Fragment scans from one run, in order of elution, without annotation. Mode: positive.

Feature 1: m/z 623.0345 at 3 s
{"data": [[623.0339, 100], [540.0081, 86], [475.9942, 25]]}

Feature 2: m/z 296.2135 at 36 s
{"data": [[296.2117, 23], [256.1917, 14], [238.1741, 14], [231.1125, 17], [225.1533, 9], [198.1843, 11], [186.1502, 14], [176.1296, 9], [166.0868, 30], [158.1188, 55], [141.1285, 12], [136.0786, 15], [129.1050, 16], [120.0826, 100], [116.1128, 9], [116.0737, 35], [110.0731, 10], [98.0996, 23]]}

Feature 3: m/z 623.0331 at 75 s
{"data": [[623.0251, 100], [558.0253, 19], [541.0107, 15], [540.0098, 89], [480.0226, 17], [477.9813, 46], [456.0537, 15], [455.9801, 17], [415.9749, 27], [413.9715, 19], [395.1890, 15], [393.9646, 14], [373.9670, 15], [331.9474, 27], [269.9985, 14], [245.9829, 16], [149.9486, 13], [141.1080, 17]]}

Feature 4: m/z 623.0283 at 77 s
{"data": [[623.0291, 100], [558.1019, 11], [557.9922, 24], [539.9966, 53], [482.8822, 11], [477.9891, 36], [475.9918, 24], [472.3641, 18], [455.0856, 11], [415.9794, 14], [406.9577, 13], [393.9642, 17], [352.9715, 12], [338.9353, 12], [316.9882, 12], [289.9997, 11], [289.9389, 17], [266.0743, 10]]}

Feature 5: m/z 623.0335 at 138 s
{"data": [[623.0299, 100], [600.8312, 22], [558.0120, 46], [541.0062, 21], [540.0105, 99], [510.1904, 23], [477.9881, 32], [455.9972, 33], [413.9726, 20], [401.8494, 22], [393.9667, 38], [332.9380, 23], [331.9633, 23], [329.9676, 21], [317.0193, 19], [269.9358, 25], [264.9828, 19], [135.0116, 25]]}

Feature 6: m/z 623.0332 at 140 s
{"data": [[623.0311, 100], [558.0133, 29], [541.0015, 19], [540.0104, 64], [478.9951, 16], [477.9931, 53], [474.8823, 14], [473.0557, 17], [456.0023, 18], [394.0000, 14], [374.8739, 17], [356.1021, 14], [331.9500, 30], [302.0497, 23], [292.9528, 19], [247.9310, 21], [232.8423, 14], [227.0779, 21]]}

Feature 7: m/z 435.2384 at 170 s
{"data": [[396.2234, 13], [359.2173, 21], [358.2137, 18], [341.1833, 14], [326.1901, 22], [325.1792, 26], [314.1855, 12], [309.1282, 14], [244.1645, 50], [231.0974, 46], [211.1441, 41], [203.1004, 100], [201.1226, 14], [183.1525, 13], [173.0933, 13], [168.0707, 17], [147.1151, 14], [140.0717, 27]]}

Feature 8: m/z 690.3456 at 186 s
{"data": [[690.3389, 13], [688.3953, 11], [687.2374, 10], [683.7828, 8], [634.3501, 9], [541.2918, 14], [525.2649, 10], [506.2260, 17], [475.1653, 9], [474.2618, 11], [435.1888, 100], [417.1822, 10], [286.1382, 9], [253.1145, 8], [251.1010, 27], [185.1278, 40], [185.0887, 12], [150.0580, 10]]}

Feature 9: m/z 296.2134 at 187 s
{"data": [[296.2107, 64], [256.1928, 36], [238.1790, 38], [225.1420, 39], [207.1362, 24], [198.1850, 29], [189.1272, 23], [186.1479, 36], [158.1217, 86], [120.0823, 41], [116.1089, 100], [116.0717, 95], [110.1013, 23], [107.0872, 25], [99.0826, 23], [98.1003, 91], [88.0788, 38], [83.0580, 22]]}

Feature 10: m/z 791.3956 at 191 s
{"data": [[791.3956, 19], [716.7987, 6], [652.6945, 6], [642.3375, 6], [506.2112, 9], [481.1959, 6], [437.1755, 9], [435.1890, 100], [417.1777, 13], [358.2258, 8], [358.1684, 6], [357.2383, 6], [357.2050, 7], [338.1293, 7], [286.1729, 30], [251.0985, 8], [173.0926, 8], [171.1156, 6]]}

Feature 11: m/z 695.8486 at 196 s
{"data": [[695.8508, 100], [694.3464, 23], [693.7291, 34], [681.1330, 22], [678.2286, 23], [613.3169, 25], [565.9228, 22], [545.2342, 21], [544.3173, 34], [523.5901, 24], [438.2297, 31], [415.1799, 26], [357.1794, 37], [351.2026, 34], [342.1239, 22], [323.2094, 33], [294.1400, 21], [205.1148, 23]]}

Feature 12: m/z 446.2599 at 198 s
{"data": [[324.1481, 29], [307.1159, 18], [275.1198, 36], [263.1254, 19], [224.1201, 18], [201.1240, 21], [193.1064, 19], [173.1302, 20], [173.0941, 24], [170.0582, 23], [159.0904, 33], [136.0776, 25], [132.1008, 18], [130.0649, 22], [127.0526, 17], [120.0832, 73], [110.0740, 100], [86.0995, 29]]}

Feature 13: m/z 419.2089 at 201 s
{"data": [[383.2757, 13], [301.1099, 13], [284.1210, 22], [228.1377, 13], [215.1344, 24], [201.1236, 24], [189.1222, 14], [187.1446, 100], [183.1497, 15], [172.0709, 18], [166.0846, 39], [155.0450, 14], [147.1133, 13], [143.1213, 60], [120.0840, 40], [114.0577, 19], [113.0761, 29], [86.0985, 14]]}

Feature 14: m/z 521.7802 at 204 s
{"data": [[521.7767, 81], [462.2480, 43], [441.2521, 18], [440.7567, 23], [440.2523, 30], [412.7156, 27], [398.7170, 53], [380.7219, 21], [356.1787, 25], [331.1843, 34], [317.1874, 20], [272.1573, 16], [260.1076, 21], [253.1438, 16], [233.1246, 20], [219.1317, 25], [185.1303, 21], [136.0766, 100]]}

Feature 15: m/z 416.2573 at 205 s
{"data": [[397.2035, 15], [384.2679, 18], [383.2734, 100], [382.2879, 15], [355.2821, 63], [300.1551, 40], [284.1272, 26], [270.1913, 23], [266.1599, 15], [225.1684, 20], [201.1208, 36], [156.0772, 37], [129.1033, 26], [127.0884, 19], [120.0835, 20], [112.0904, 16], [110.0735, 38], [86.1011, 17]]}

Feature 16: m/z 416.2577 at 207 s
{"data": [[397.2081, 20], [384.2737, 27], [383.2734, 100], [376.2087, 21], [356.2767, 22], [355.2799, 69], [355.2059, 20], [285.1270, 25], [284.1246, 58], [270.1895, 54], [242.1967, 44], [225.1724, 27], [201.1263, 29], [200.1390, 40], [187.0713, 25], [156.0782, 97], [155.0876, 24], [129.1046, 44]]}

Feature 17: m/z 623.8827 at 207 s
{"data": [[623.8824, 58], [622.3076, 4], [622.0292, 100], [621.2850, 10], [620.7933, 4], [599.5902, 5], [558.3171, 4], [497.3594, 5], [477.9125, 4], [472.2009, 5], [469.2547, 4], [388.1460, 4], [281.1115, 5], [263.1372, 5], [229.1526, 4], [215.1376, 6], [156.0771, 12], [143.0491, 5]]}

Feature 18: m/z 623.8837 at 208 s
{"data": [[623.8793, 38], [622.3165, 8], [622.0275, 100], [576.2964, 5], [472.2387, 5], [460.3604, 5], [438.7097, 5], [432.2004, 5], [400.2110, 5], [360.1525, 6], [343.1580, 6], [331.1680, 4], [273.1151, 4], [262.1453, 5], [244.0899, 4], [156.0804, 13], [129.1055, 5], [120.0898, 5]]}

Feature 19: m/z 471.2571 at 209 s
{"data": [[471.2552, 29], [463.2600, 17], [398.7258, 16], [390.2312, 32], [389.7256, 81], [340.1894, 15], [338.1444, 15], [317.1882, 21], [246.1339, 28], [240.1345, 20], [229.1546, 30], [215.1414, 31], [211.1434, 23], [201.1200, 17], [147.0437, 16], [136.0772, 100], [129.1046, 16], [124.0875, 24]]}

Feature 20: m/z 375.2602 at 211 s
{"data": [[286.1496, 11], [243.1368, 12], [223.1536, 16], [215.1360, 10], [201.1217, 11], [159.1259, 13], [158.1184, 100], [156.1378, 19], [143.1163, 16], [120.0827, 13], [117.1134, 14], [116.1103, 58], [116.0710, 48], [114.0905, 12], [113.0645, 20], [98.1008, 21], [86.0999, 13], [83.0511, 40]]}

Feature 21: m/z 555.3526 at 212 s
{"data": [[555.3532, 100], [544.9229, 7], [517.2296, 6], [504.2326, 6], [496.3479, 9], [481.1321, 6], [422.2310, 6], [412.1234, 6], [403.1891, 8], [389.0672, 7], [383.1908, 8], [331.2399, 8], [325.1484, 13], [297.1533, 15], [230.1573, 12], [173.1293, 7], [116.0728, 10], [97.0793, 7]]}

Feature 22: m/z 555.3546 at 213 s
{"data": [[555.3521, 100], [553.2956, 5], [547.3749, 5], [546.8364, 5], [496.3634, 6], [458.1717, 5], [439.2352, 5], [399.2606, 5], [331.2370, 8], [325.1509, 8], [229.1492, 10], [228.1376, 5], [227.1715, 6], [219.1547, 7], [218.1526, 18], [201.1185, 5], [147.1140, 11], [86.0997, 6]]}

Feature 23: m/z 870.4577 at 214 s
{"data": [[870.4515, 71], [852.4399, 13], [739.3599, 37], [721.3499, 13], [720.1105, 13], [645.2722, 13], [640.2859, 37], [630.3223, 20], [629.3294, 23], [628.3298, 100], [623.2977, 12], [622.2749, 25], [497.2350, 31], [399.1705, 16], [398.1636, 47], [287.1353, 20], [270.1090, 17], [213.0859, 19]]}

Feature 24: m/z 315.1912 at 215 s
{"data": [[263.1362, 21], [259.1545, 61], [255.1624, 24], [254.1614, 98], [242.2034, 22], [238.1227, 17], [237.1374, 42], [209.1405, 27], [196.1195, 23], [195.1072, 34], [194.1255, 19], [185.1025, 59], [159.0917, 18], [157.1096, 18], [121.0857, 33], [120.0834, 100], [116.0760, 22], [86.1010, 35]]}

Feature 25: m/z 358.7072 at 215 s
{"data": [[341.2680, 10], [259.1556, 15], [254.1595, 37], [237.1360, 16], [213.0863, 12], [212.1403, 24], [210.1195, 12], [201.1254, 15], [185.1012, 13], [176.1156, 14], [174.1306, 14], [173.1302, 100], [168.0743, 12], [140.0822, 10], [130.0491, 10], [121.0883, 12], [120.0839, 11], [113.0738, 10]]}

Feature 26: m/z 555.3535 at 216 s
{"data": [[555.3538, 100], [546.8522, 3], [532.3450, 2], [497.3629, 3], [496.3590, 8], [383.2702, 2], [331.2335, 6], [296.1672, 3], [295.1618, 4], [284.1307, 2], [258.1476, 4], [229.1577, 5], [218.1495, 10], [213.1189, 3], [200.1404, 3], [147.1132, 15], [130.0874, 4], [129.1049, 8]]}

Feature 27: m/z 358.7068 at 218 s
{"data": [[322.1871, 16], [287.1544, 12], [272.1678, 17], [264.1422, 15], [263.1335, 20], [259.1539, 35], [255.1649, 14], [254.1622, 57], [237.1345, 59], [201.1210, 11], [195.1116, 21], [185.1028, 49], [173.1278, 100], [128.1062, 21], [120.0810, 31], [116.0736, 18], [115.0882, 12], [86.0989, 23]]}

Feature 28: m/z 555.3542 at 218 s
{"data": [[555.3537, 100], [498.3963, 3], [496.3653, 8], [468.2419, 3], [466.6863, 3], [400.2382, 3], [358.2107, 3], [326.1558, 3], [325.1472, 3], [297.1559, 4], [229.1557, 5], [228.1341, 3], [218.1520, 6], [201.1258, 3], [171.1154, 4], [147.1137, 10], [130.0877, 4], [129.1050, 5]]}

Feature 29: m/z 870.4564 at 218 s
{"data": [[870.4553, 64], [853.4560, 7], [852.4470, 7], [740.3615, 6], [739.3583, 26], [721.3452, 13], [640.2827, 12], [629.3306, 21], [628.3295, 100], [626.2982, 6], [623.2810, 8], [622.2813, 7], [595.2913, 7], [511.2572, 6], [497.2380, 23], [398.1647, 30], [270.1064, 6], [213.0926, 8]]}

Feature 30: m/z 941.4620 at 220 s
{"data": [[941.4576, 78], [840.4009, 13], [753.7115, 12], [742.3547, 67], [741.3520, 100], [703.3901, 17], [703.3573, 25], [575.3237, 11], [560.2741, 12], [531.2255, 12], [503.2533, 49], [412.2612, 21], [411.2592, 12], [375.2067, 13], [374.2154, 13], [298.1869, 14], [211.1468, 30], [201.1291, 14]]}

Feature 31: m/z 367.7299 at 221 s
{"data": [[351.1826, 5], [350.1812, 6], [306.1532, 22], [304.1773, 7], [236.1218, 14], [235.1193, 100], [219.0868, 8], [217.1091, 5], [209.1016, 28], [207.1270, 9], [185.1239, 5], [181.1099, 9], [166.0603, 28], [162.1017, 6], [158.1378, 5], [157.1335, 36], [110.0736, 35], [86.0999, 37]]}

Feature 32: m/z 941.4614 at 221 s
{"data": [[941.4627, 58], [770.4169, 7], [743.3387, 10], [742.3421, 35], [741.3437, 100], [703.3662, 12], [685.3552, 9], [574.3280, 10], [560.2841, 13], [557.3353, 7], [531.2125, 16], [503.2506, 36], [375.2110, 7], [374.2054, 21], [293.1144, 15], [211.1432, 12], [183.1516, 9], [173.1324, 8]]}

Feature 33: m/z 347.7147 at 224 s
{"data": [[344.1765, 12], [327.1613, 10], [322.1347, 10], [251.1499, 100], [242.1547, 15], [234.1500, 11], [227.0682, 10], [223.1519, 12], [203.1390, 14], [178.1332, 25], [173.0733, 10], [138.0691, 14], [132.1029, 17], [121.0438, 10], [120.0823, 23], [111.1040, 8], [110.0748, 56], [86.0953, 11]]}

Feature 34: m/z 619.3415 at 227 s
{"data": [[546.2789, 68], [522.2162, 57], [399.2325, 67], [369.2535, 62], [367.6657, 55], [298.0052, 57], [274.1064, 50], [259.1017, 50], [243.1516, 52], [229.1156, 68], [215.1392, 96], [207.1210, 52], [202.1266, 51], [197.1285, 79], [177.1020, 50], [159.0932, 100], [143.1217, 53], [87.1014, 51]]}

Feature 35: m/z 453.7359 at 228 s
{"data": [[451.2309, 95], [417.2466, 71], [358.1749, 31], [304.1609, 35], [289.2072, 29], [288.2006, 46], [286.1483, 27], [281.1133, 47], [277.1189, 36], [230.0766, 100], [202.0850, 87], [201.1246, 51], [185.0555, 55], [184.0733, 56], [167.0470, 29], [155.0794, 27], [120.0872, 37], [86.0991, 27]]}

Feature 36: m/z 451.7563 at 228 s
{"data": [[449.2351, 26], [417.2457, 43], [351.6967, 41], [343.1549, 28], [293.1443, 21], [281.1107, 32], [254.1655, 25], [249.1198, 29], [230.0763, 44], [225.1023, 26], [202.0829, 65], [201.1169, 22], [185.0522, 28], [184.0693, 56], [173.1293, 100], [136.0752, 35], [120.0819, 34], [86.1004, 69]]}

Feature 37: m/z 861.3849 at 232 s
{"data": [[861.3840, 100], [859.4279, 1], [859.3760, 1], [859.2284, 1], [858.4485, 2], [858.3425, 2], [856.6337, 1], [826.8747, 2], [768.1942, 1], [743.1458, 3], [718.6870, 1], [710.3301, 1], [640.8920, 2], [626.2261, 1], [592.8959, 1], [562.3257, 2], [277.1531, 2], [135.0023, 1]]}

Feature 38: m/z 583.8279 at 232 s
{"data": [[526.2953, 100], [524.2757, 24], [453.2382, 20], [436.2443, 17], [425.7366, 38], [413.2127, 37], [385.2146, 25], [327.1949, 22], [325.1889, 28], [325.1519, 35], [317.1834, 31], [299.1772, 16], [242.1503, 21], [229.1525, 16], [212.1033, 44], [200.1037, 27], [189.1227, 28], [118.0878, 22]]}

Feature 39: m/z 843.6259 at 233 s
{"data": [[843.6243, 100], [840.4445, 2], [839.3863, 5], [839.1280, 2], [833.3698, 3], [833.0916, 2], [832.6187, 2], [689.0970, 3], [671.2496, 2], [632.2590, 2], [630.2661, 3], [592.2756, 2], [532.1243, 2], [467.2234, 2], [365.1316, 2], [269.1380, 2], [188.0804, 2], [86.1004, 2]]}

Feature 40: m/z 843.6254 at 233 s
{"data": [[843.6240, 100], [841.4854, 1], [839.4266, 1], [839.3677, 1], [839.1166, 1], [838.8821, 1], [834.3566, 1], [833.1518, 1], [830.3987, 1], [823.4426, 1], [817.1034, 1], [814.5201, 1], [770.2708, 1], [748.1204, 1], [632.2502, 1], [471.2556, 1], [442.2109, 1], [407.1776, 1]]}

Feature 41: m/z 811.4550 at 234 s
{"data": [[811.4579, 100], [681.3720, 29], [680.3596, 40], [662.3524, 10], [567.2727, 25], [549.2681, 10], [464.2863, 11], [439.2322, 9], [438.2313, 17], [420.2297, 9], [352.1993, 11], [351.2000, 19], [330.1596, 9], [323.2065, 19], [294.1752, 11], [253.1322, 11], [252.1346, 21], [155.0821, 13]]}

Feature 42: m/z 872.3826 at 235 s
{"data": [[872.3854, 100], [870.8083, 3], [870.4269, 3], [869.1520, 3], [868.2100, 3], [867.6741, 3], [846.1033, 3], [843.6304, 3], [843.1219, 4], [781.6210, 3], [753.5135, 3], [751.2622, 3], [749.3928, 3], [721.6060, 3], [659.8503, 3], [283.1234, 3], [280.1320, 3], [279.1410, 7]]}

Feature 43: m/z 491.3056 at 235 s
{"data": [[486.2579, 59], [469.3685, 41], [468.3620, 66], [383.2751, 42], [325.1832, 33], [285.1246, 25], [284.1269, 45], [264.1393, 28], [263.1386, 52], [256.1301, 46], [215.1349, 34], [203.1381, 100], [201.1222, 28], [173.1269, 25], [166.0861, 30], [155.0841, 37], [120.0844, 36], [102.0600, 30]]}

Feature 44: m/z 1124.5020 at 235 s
{"data": [[1124.5001, 100], [1121.5532, 20], [1120.5436, 19], [1080.0956, 7], [1075.3500, 7], [1054.8685, 7], [1006.0444, 6], [992.1261, 6], [991.0841, 9], [976.3961, 6], [974.8440, 10], [790.2823, 8], [716.2842, 6], [692.2400, 6], [686.2748, 10], [668.3057, 7], [557.2635, 8], [518.1960, 6]]}

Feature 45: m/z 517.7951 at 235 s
{"data": [[500.3365, 13], [499.3210, 14], [469.3069, 17], [408.7509, 11], [370.2384, 14], [300.1865, 16], [277.1187, 11], [228.1648, 18], [219.0976, 18], [215.1449, 10], [205.1018, 23], [201.1237, 56], [201.0861, 50], [173.1290, 100], [155.0805, 13], [129.1041, 19], [120.0826, 39], [102.0578, 29]]}

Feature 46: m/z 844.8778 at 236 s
{"data": [[844.8703, 2], [843.3720, 100], [843.1232, 42], [821.6299, 2], [183.0243, 2]]}

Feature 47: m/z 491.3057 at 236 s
{"data": [[486.2569, 20], [479.3337, 13], [469.3671, 19], [468.3642, 56], [451.3443, 11], [397.2076, 15], [383.2764, 24], [366.2434, 10], [355.2747, 13], [284.1236, 100], [263.1411, 10], [256.1290, 19], [253.1647, 13], [204.1375, 17], [203.1380, 64], [155.0811, 10], [102.0581, 27], [86.0992, 31]]}

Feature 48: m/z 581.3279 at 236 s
{"data": [[581.3281, 100], [579.7515, 30], [576.3268, 17], [556.7808, 13], [537.6298, 17], [523.7170, 14], [523.2031, 15], [517.3287, 27], [515.2069, 17], [496.3604, 15], [494.9540, 11], [491.2290, 12], [245.1843, 13], [233.1494, 20], [226.1218, 27], [199.1806, 17], [186.1260, 16], [129.1044, 22]]}

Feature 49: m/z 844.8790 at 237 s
{"data": [[844.8806, 10], [843.3716, 100], [843.1231, 35], [842.3964, 2], [832.8807, 3], [832.6118, 3], [818.8525, 2], [800.0510, 3], [790.8673, 3], [751.9441, 3], [748.2889, 2], [671.1815, 2], [632.2834, 3], [620.4793, 3], [495.2485, 3], [431.1503, 3], [285.1920, 3], [229.1535, 3]]}

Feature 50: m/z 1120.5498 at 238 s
{"data": [[1120.5497, 100], [1003.2838, 6], [970.4249, 7], [903.5191, 5], [892.4077, 6], [890.3916, 8], [873.4073, 5], [784.3572, 6], [741.4125, 10], [740.3347, 5], [705.2962, 9], [630.3447, 5], [629.3276, 10], [628.3257, 28], [608.0119, 5], [497.2318, 7], [495.2119, 6], [229.1503, 6]]}

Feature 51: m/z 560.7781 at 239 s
{"data": [[511.2542, 9], [497.2366, 20], [493.2298, 29], [399.1688, 11], [398.1672, 50], [381.1443, 22], [380.1461, 60], [370.1684, 16], [287.1319, 28], [252.1005, 17], [251.1016, 53], [231.1677, 32], [224.1131, 17], [223.1079, 100], [173.1312, 9], [132.1016, 17], [120.0813, 13], [86.0999, 10]]}

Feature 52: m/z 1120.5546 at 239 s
{"data": [[1120.5477, 100], [1102.5520, 4], [990.4660, 6], [989.4503, 8], [892.3751, 4], [891.4194, 4], [890.3823, 11], [874.4871, 3], [742.4249, 5], [741.4215, 7], [729.2133, 4], [630.3235, 4], [629.3363, 22], [628.3289, 38], [555.3109, 4], [497.2361, 5], [381.1461, 4], [309.1978, 4]]}

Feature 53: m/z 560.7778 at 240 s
{"data": [[511.2491, 13], [497.2348, 21], [493.2255, 28], [469.2361, 11], [399.1642, 11], [398.1662, 59], [381.1488, 15], [380.1451, 70], [370.1714, 11], [301.1158, 15], [287.1342, 22], [270.1085, 16], [269.1205, 13], [251.1016, 75], [231.1693, 27], [223.1072, 100], [213.0870, 10], [132.1040, 16]]}

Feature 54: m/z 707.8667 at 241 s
{"data": [[707.8681, 85], [649.3247, 46], [640.8265, 25], [640.3179, 33], [635.8334, 22], [592.7834, 30], [584.2813, 23], [583.7745, 53], [549.7714, 21], [430.1570, 17], [416.2542, 18], [415.2517, 100], [359.1182, 18], [298.1741, 18], [280.1827, 18], [231.1665, 68], [167.0801, 32], [86.0985, 28]]}

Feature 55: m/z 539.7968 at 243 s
{"data": [[524.2826, 23], [496.2874, 16], [453.2398, 15], [438.2295, 42], [325.1539, 57], [317.1791, 19], [299.1728, 15], [298.1554, 21], [297.1541, 94], [264.1388, 20], [263.1364, 100], [245.0949, 18], [229.1544, 31], [212.1043, 40], [201.1230, 21], [189.1255, 16], [120.0849, 15], [118.0870, 39]]}

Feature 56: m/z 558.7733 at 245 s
{"data": [[558.7700, 100], [556.3232, 11], [540.2218, 12], [511.2332, 19], [509.7299, 14], [509.2307, 15], [486.7301, 11], [486.2628, 10], [474.6743, 12], [464.7124, 14], [413.8781, 11], [383.1730, 11], [363.2272, 11], [344.1352, 11], [327.2448, 10], [315.1710, 10], [314.1737, 30], [214.1523, 11]]}

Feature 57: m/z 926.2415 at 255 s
{"data": [[924.0339, 14], [923.0092, 78], [922.1356, 11], [922.0082, 100], [891.9517, 5], [825.8425, 5], [822.4521, 7], [790.0652, 5], [779.4023, 7], [732.3810, 6], [724.3901, 5], [682.3494, 5], [633.3463, 8], [632.3349, 12], [395.4119, 5], [341.1736, 6], [244.1319, 9], [132.9924, 5]]}

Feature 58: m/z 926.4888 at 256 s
{"data": [[924.0055, 23], [923.0131, 75], [922.0056, 100], [891.9888, 8], [789.9758, 7], [779.4061, 7], [776.0882, 8], [775.8934, 7], [691.3859, 8], [685.7038, 7], [633.3352, 9], [632.3492, 31], [571.8107, 8], [557.3149, 11], [526.8914, 8], [524.3308, 7], [458.2314, 23], [341.1886, 9]]}

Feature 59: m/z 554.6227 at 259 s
{"data": [[504.9604, 25], [490.8021, 24], [440.8922, 22], [430.2128, 23], [415.1970, 20], [389.2161, 25], [348.1724, 23], [344.1589, 32], [315.1602, 23], [298.1596, 20], [276.1396, 100], [260.1098, 22], [230.0748, 76], [202.0817, 45], [201.1202, 26], [184.0751, 25], [120.0911, 23], [86.0988, 42]]}

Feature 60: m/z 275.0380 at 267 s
{"data": [[217.0995, 7], [206.1074, 11], [199.0354, 6], [196.9709, 8], [183.8571, 8], [160.9731, 48], [159.9845, 8], [158.9765, 100], [135.0845, 10], [134.9575, 7], [132.0606, 6], [131.0503, 6], [128.0603, 14], [124.9977, 8], [124.0137, 9], [123.0002, 16], [92.0593, 8], [89.0412, 14]]}

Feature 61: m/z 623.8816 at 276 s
{"data": [[622.0301, 100], [617.2812, 3], [577.3305, 4], [565.8384, 5], [553.2847, 5], [540.0030, 4], [535.3054, 4], [307.1894, 4], [243.1378, 4], [230.1116, 5], [216.1491, 4], [187.1465, 22], [186.1705, 3], [177.1112, 5], [161.0320, 4], [157.0534, 4], [129.0560, 4], [111.0748, 5]]}

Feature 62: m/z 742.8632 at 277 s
{"data": [[742.8616, 100], [734.8437, 11], [734.3552, 27], [677.8434, 14], [677.8022, 12], [677.3979, 15], [622.0112, 13], [579.2582, 12], [564.3141, 28], [463.1783, 19], [462.1809, 22], [452.1896, 13], [435.1620, 21], [417.2432, 10], [333.1215, 32], [315.1177, 11], [288.2028, 11], [246.0886, 30]]}

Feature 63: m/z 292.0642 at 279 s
{"data": [[288.1643, 3], [272.1989, 3], [246.0017, 3], [238.0554, 4], [205.0979, 6], [203.1134, 3], [197.9960, 3], [161.0137, 3], [160.9742, 40], [159.9805, 8], [159.0681, 5], [158.9772, 100], [129.0686, 8], [128.0626, 13], [124.9953, 3], [96.9891, 4], [95.0904, 5], [91.0609, 4]]}

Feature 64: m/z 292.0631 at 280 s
{"data": [[241.0770, 5], [240.0608, 4], [212.0429, 7], [164.0223, 4], [162.0218, 13], [161.0162, 4], [160.9747, 48], [159.9813, 9], [158.9778, 100], [129.0712, 9], [128.0636, 14], [126.0446, 6], [123.0025, 12], [115.0583, 4], [110.0737, 4], [102.0982, 4], [99.0046, 5], [89.0411, 4]]}

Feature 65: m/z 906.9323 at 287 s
{"data": [[906.9320, 100], [873.7825, 8], [873.1070, 7], [862.4017, 9], [801.5583, 12], [799.1102, 8], [769.8800, 7], [760.8885, 7], [668.7898, 7], [635.5389, 7], [584.4386, 9], [577.0312, 7], [462.1863, 8], [460.2311, 8], [337.1706, 9], [335.1880, 8], [229.1550, 7], [220.1052, 9]]}

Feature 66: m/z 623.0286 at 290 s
{"data": [[623.0302, 100], [547.5686, 30], [540.0118, 58], [535.7916, 29], [502.8965, 20], [499.2120, 19], [368.2242, 27], [337.0953, 19], [228.8607, 24], [219.1067, 25], [177.1136, 52], [175.0907, 21], [161.0819, 19], [133.0876, 73], [131.0762, 22], [127.0856, 19], [115.0777, 28], [80.0576, 61]]}

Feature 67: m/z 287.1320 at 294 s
{"data": [[225.0732, 7], [211.0972, 6], [203.0406, 9], [201.0485, 30], [169.0621, 8], [167.0774, 7], [166.0818, 100], [165.0708, 44], [160.0852, 9], [153.0066, 5], [148.0440, 6], [144.0478, 5], [131.0062, 6], [123.0913, 7]]}

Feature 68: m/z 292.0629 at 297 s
{"data": [[277.0384, 2], [240.0747, 3], [162.0224, 2], [161.9875, 2], [160.9746, 49], [159.9812, 11], [158.9778, 100], [145.0667, 2], [134.9577, 4], [129.0721, 22], [128.0636, 17], [125.0024, 3], [123.0025, 7]]}

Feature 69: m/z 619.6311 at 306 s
{"data": [[593.8685, 29], [547.2842, 33], [519.2673, 33], [501.2177, 32], [501.0895, 34], [486.9734, 29], [486.2753, 30], [476.1231, 35], [462.0131, 33], [292.0627, 27], [277.0316, 34], [276.0436, 29], [275.0417, 100], [258.0561, 32], [216.0965, 31], [198.1064, 48], [169.1224, 41], [132.1041, 37]]}

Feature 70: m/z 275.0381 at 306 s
{"data": [[225.0480, 2], [205.1007, 2], [162.0234, 3], [160.9744, 55], [159.9804, 9], [158.9771, 100], [132.9622, 4], [129.0715, 9], [128.0639, 10], [124.9989, 4], [124.0088, 5], [123.0016, 22], [89.0425, 3]]}

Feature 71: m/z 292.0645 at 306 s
{"data": [[205.1008, 4], [161.9774, 3], [160.9743, 57], [159.9809, 8], [158.9774, 100], [129.0715, 16], [128.0635, 8], [124.0082, 3], [123.0015, 7]]}

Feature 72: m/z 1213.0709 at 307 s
{"data": [[1188.9548, 7], [923.0024, 5], [922.0070, 19], [898.7314, 4], [881.4340, 6], [749.8799, 4], [401.9141, 4], [294.0591, 12], [293.0729, 4], [292.0930, 6], [292.0711, 8], [278.0435, 7], [277.1961, 4], [277.0348, 52], [276.0463, 10], [275.0385, 100], [175.0363, 4], [130.0703, 5]]}

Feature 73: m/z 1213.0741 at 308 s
{"data": [[1211.0574, 5], [988.2206, 6], [922.0110, 15], [920.7520, 4], [889.0288, 4], [805.1397, 9], [621.3382, 6], [353.2639, 4], [337.1215, 5], [310.1729, 5], [292.0649, 18], [283.2170, 8], [279.0135, 5], [278.0190, 6], [277.0353, 59], [276.0379, 31], [275.0367, 100], [160.9723, 4]]}

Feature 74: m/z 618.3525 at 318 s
{"data": [[607.3679, 75], [603.6468, 89], [596.9443, 90], [594.0082, 64], [592.8381, 67], [550.2629, 58], [490.9175, 59], [487.0585, 79], [462.9071, 73], [422.2351, 91], [394.2074, 57], [350.1740, 83], [314.1646, 68], [245.1300, 79], [188.1067, 58], [165.1131, 100], [121.0643, 60], [86.0996, 66]]}

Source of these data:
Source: Homo sapiens
Acquired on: maXis
Clinical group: cystic fibrosis
Extract: ethyl acetate and methanol
Material: sputum
Method: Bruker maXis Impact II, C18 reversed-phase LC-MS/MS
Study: Longitudinal CF Sputum Samples
